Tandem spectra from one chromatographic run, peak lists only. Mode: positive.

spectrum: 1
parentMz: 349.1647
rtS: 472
81.0709 = 52
107.0863 = 51
119.0862 = 53
157.1019 = 56
171.1175 = 56
183.1176 = 53
187.1123 = 54
211.1131 = 50
215.1079 = 62
229.1229 = 82
243.1388 = 76
257.1184 = 50
271.1337 = 75
285.1494 = 62
289.1447 = 74
303.1603 = 65
331.1550 = 92
349.1661 = 100

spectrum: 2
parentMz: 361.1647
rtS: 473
81.0709 = 34
93.0708 = 33
95.0864 = 36
107.0864 = 39
109.0657 = 34
109.1019 = 49
119.0863 = 40
123.0812 = 34
145.1017 = 35
227.1077 = 35
241.1238 = 48
255.1376 = 52
283.1319 = 46
301.1435 = 48
315.1585 = 52
329.1391 = 36
343.1531 = 47
361.1638 = 100

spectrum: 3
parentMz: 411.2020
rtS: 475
81.0709 = 70
83.0502 = 70
93.0708 = 70
105.0707 = 68
107.0864 = 67
109.0656 = 79
119.0863 = 72
123.0812 = 73
187.1125 = 72
215.1073 = 76
227.1078 = 76
229.1232 = 74
231.1024 = 71
245.1178 = 81
273.1131 = 100
287.1288 = 67
301.1446 = 68
333.1340 = 79

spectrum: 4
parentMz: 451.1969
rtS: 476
81.0711 = 77
83.0502 = 75
93.0708 = 69
95.0501 = 82
95.0865 = 80
107.0863 = 100
109.0656 = 98
119.0861 = 82
121.0656 = 71
121.1018 = 77
123.0812 = 93
135.0810 = 83
151.0760 = 72
253.1232 = 71
299.1302 = 71
313.1452 = 83
355.1558 = 72
373.1671 = 84

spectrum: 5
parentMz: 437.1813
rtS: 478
81.0710 = 85
83.0502 = 82
95.0864 = 87
97.0657 = 73
105.0707 = 78
107.0863 = 96
109.0656 = 90
119.0863 = 84
121.1018 = 76
123.0811 = 89
135.0808 = 77
253.1240 = 76
257.1180 = 80
281.1179 = 77
285.1136 = 83
299.1287 = 100
313.1441 = 83
359.1494 = 88

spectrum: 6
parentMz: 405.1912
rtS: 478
81.0710 = 95
83.0502 = 81
93.0709 = 85
95.0865 = 92
107.0864 = 100
109.0656 = 95
119.0862 = 100
121.1020 = 70
123.0813 = 82
133.1019 = 73
135.0812 = 71
145.1019 = 76
253.1243 = 79
299.1654 = 78
313.1449 = 77
327.1599 = 94
345.1734 = 75
387.1834 = 89

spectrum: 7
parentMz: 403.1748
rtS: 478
81.0710 = 67
83.0502 = 68
93.0709 = 73
95.0501 = 77
95.0864 = 86
107.0864 = 88
109.0656 = 93
119.0864 = 81
121.1020 = 83
123.0812 = 75
133.1019 = 74
135.0810 = 64
145.1017 = 61
157.1020 = 66
161.0968 = 63
189.0917 = 62
297.1492 = 69
403.1726 = 100

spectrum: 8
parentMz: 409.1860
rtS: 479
95.0865 = 66
107.0865 = 79
119.0863 = 72
123.0812 = 73
133.1019 = 71
173.0968 = 73
201.0921 = 67
215.1078 = 78
229.1233 = 68
243.1389 = 66
257.1178 = 69
271.1340 = 84
285.1497 = 69
299.1291 = 76
313.1446 = 84
317.1399 = 69
331.1554 = 100
391.1773 = 75

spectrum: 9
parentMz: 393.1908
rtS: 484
81.0710 = 62
95.0865 = 61
109.0657 = 73
119.0863 = 70
123.0812 = 64
157.1017 = 64
199.1128 = 62
215.1076 = 61
227.1077 = 83
241.1239 = 65
255.1378 = 72
273.1485 = 61
287.1275 = 64
297.1481 = 75
301.1436 = 64
315.1589 = 100
343.1542 = 62
375.1801 = 77

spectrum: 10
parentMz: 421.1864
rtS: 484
81.0709 = 70
83.0503 = 74
93.0708 = 71
95.0500 = 69
95.0865 = 74
107.0864 = 85
109.0657 = 78
119.0863 = 82
121.0657 = 62
123.0813 = 68
135.0810 = 67
145.1018 = 63
157.1019 = 68
241.1237 = 73
255.1393 = 78
283.1336 = 79
343.1549 = 100
421.1847 = 85

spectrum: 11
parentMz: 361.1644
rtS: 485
69.0710 = 59
81.0709 = 40
93.0708 = 35
95.0865 = 36
107.0863 = 37
109.0656 = 35
119.0863 = 40
135.0810 = 37
157.1022 = 37
241.1238 = 42
255.1393 = 44
269.1552 = 34
283.1344 = 45
297.1500 = 34
301.1456 = 52
315.1608 = 54
343.1553 = 52
361.1667 = 100

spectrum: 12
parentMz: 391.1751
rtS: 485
81.0710 = 40
95.0500 = 36
95.0864 = 40
107.0863 = 39
109.0656 = 36
119.0862 = 42
149.0240 = 100
157.1017 = 35
171.1172 = 39
211.1131 = 36
225.1284 = 37
271.1339 = 41
285.1497 = 41
313.1437 = 46
331.1556 = 35
359.1506 = 38
373.1649 = 42
391.1749 = 57

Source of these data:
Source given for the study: environmental samples
Sample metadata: extract: PPL solid-phase extraction; method: laboratory 12; material: algae extract 5% in marine DOM
Dataset: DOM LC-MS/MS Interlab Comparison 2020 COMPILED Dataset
